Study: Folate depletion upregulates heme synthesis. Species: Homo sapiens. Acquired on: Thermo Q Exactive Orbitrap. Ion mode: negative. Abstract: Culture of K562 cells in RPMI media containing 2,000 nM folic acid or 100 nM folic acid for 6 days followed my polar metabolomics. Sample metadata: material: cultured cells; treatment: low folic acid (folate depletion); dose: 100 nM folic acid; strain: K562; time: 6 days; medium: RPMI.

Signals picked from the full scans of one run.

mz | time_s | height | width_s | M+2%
178.012 | 277 | 2.0e5 | 15 | -
199.170 | 277 | 1.8e5 | 132 | -
227.201 | 277 | 1.7e5 | 64 | -
604.101 | 277 | 1.7e5 | 14 | -
82.030 | 277 | 1.6e5 | 11 | -
491.085 | 277 | 1.6e5 | 12 | -
175.996 | 277 | 1.4e5 | 19 | -
181.062 | 277 | 1.4e5 | 11 | -
339.082 | 277 | 1.3e5 | 12 | -
319.598 | 277 | 1.3e5 | 7 | -
84.009 | 277 | 1.3e5 | 26 | -
365.073 | 277 | 1.2e5 | 17 | -
386.062 | 277 | 1.1e5 | 22 | -
341.080 | 277 | 1.1e5 | 13 | -
276.072 | 277 | 1.1e5 | 41 | -
240.012 | 277 | 8.8e4 | 9 | -
388.051 | 277 | 8.6e4 | 13 | -
385.089 | 277 | 8.5e4 | 6 | -
450.018 | 277 | 7.7e4 | 13 | -
233.154 | 278 | 1.1e5 | 53 | -
406.079 | 279 | 5.3e5 | 12 | 11
88.004 | 279 | 4.0e5 | 17 | -
186.054 | 279 | 3.7e5 | 11 | -
215.535 | 279 | 3.4e5 | 22 | -
85.029 | 279 | 3.2e5 | 24 | -
313.068 | 279 | 3.2e5 | 29 | 24
411.045 | 279 | 2.7e5 | 11 | -
406.039 | 279 | 2.1e5 | 22 | -
115.076 | 279 | 2.0e5 | 136 | -
190.072 | 279 | 1.7e5 | 24 | -
405.083 | 279 | 1.6e5 | 12 | -
127.999 | 279 | 1.6e5 | 15 | -
152.035 | 279 | 1.5e5 | 28 | -
205.159 | 279 | 1.4e5 | 71 | -
270.023 | 279 | 1.4e5 | 17 | -
198.004 | 279 | 1.4e5 | 19 | -
193.061 | 279 | 1.4e5 | 22 | -
349.078 | 279 | 1.4e5 | 22 | -
127.027 | 279 | 1.3e5 | 11 | -
272.077 | 279 | 1.2e5 | 24 | -
118.051 | 279 | 1.1e5 | 19 | -
373.089 | 279 | 1.1e5 | 15 | -
311.169 | 279 | 1.1e5 | 18 | -
327.052 | 279 | 1.0e5 | 11 | -
124.038 | 279 | 1.0e5 | 17 | -
359.062 | 279 | 7.8e4 | 32 | -
385.061 | 280 | 5.0e5 | 22 | -
167.046 | 281 | 3.7e5 | 39 | -
151.051 | 281 | 3.4e5 | 15 | -
186.107 | 281 | 3.0e5 | 17 | -
186.057 | 281 | 2.7e5 | 13 | -
303.035 | 281 | 2.5e5 | 22 | -
340.067 | 281 | 2.0e5 | 17 | -
121.041 | 281 | 1.8e5 | 19 | -
101.061 | 281 | 1.6e5 | 128 | -
362.073 | 281 | 1.5e5 | 19 | -
401.084 | 281 | 1.4e5 | 13 | -
314.088 | 281 | 1.4e5 | 23 | -
227.019 | 281 | 1.4e5 | 32 | -
161.009 | 281 | 1.4e5 | 28 | -
420.078 | 281 | 9.9e4 | 16 | -
342.598 | 281 | 9.4e4 | 15 | -
397.129 | 281 | 9.1e4 | 17 | -
227.067 | 284 | 1.9e5 | 22 | -
153.030 | 284 | 1.8e5 | 50 | -
409.050 | 284 | 1.6e5 | 11 | -
254.030 | 284 | 1.4e5 | 37 | -
281.248 | 284 | 1.3e5 | 11 | -
157.033 | 284 | 1.2e5 | 19 | -
458.122 | 284 | 1.1e5 | 12 | -
168.082 | 284 | 9.5e4 | 65 | -
292.031 | 284 | 8.5e4 | 17 | -
383.073 | 284 | 8.4e4 | 28 | -
196.998 | 284 | 8.1e4 | 109 | -
387.068 | 284 | 7.7e4 | 15 | -
377.087 | 285 | 1.0e5 | 14 | -
105.019 | 286 | 2.1e5 | 61 | -
423.066 | 286 | 1.9e5 | 14 | -
324.084 | 286 | 1.6e5 | 36 | -
337.041 | 286 | 1.6e5 | 15 | -
215.033 | 286 | 1.3e5 | 11 | -
260.046 | 286 | 1.3e5 | 10 | -
278.023 | 286 | 9.9e4 | 15 | -
444.078 | 286 | 9.6e4 | 15 | -
310.057 | 286 | 8.4e4 | 29 | -
434.095 | 286 | 8.2e4 | 12 | -
261.042 | 287 | 5.9e5 | 14 | -
378.085 | 287 | 3.6e5 | 11 | -
138.020 | 288 | 4.8e5 | 22 | -
109.041 | 288 | 4.1e5 | 17 | -
110.025 | 288 | 3.8e5 | 24 | -
170.092 | 288 | 3.7e5 | 15 | -
185.057 | 288 | 3.1e5 | 39 | -
113.024 | 288 | 3.1e5 | 30 | -
176.056 | 288 | 3.0e5 | 26 | -
119.035 | 288 | 2.6e5 | 35 | -
163.025 | 288 | 1.7e5 | 19 | -
415.063 | 288 | 1.6e5 | 11 | -
196.061 | 288 | 1.1e5 | 17 | -
239.020 | 288 | 1.1e5 | 20 | -
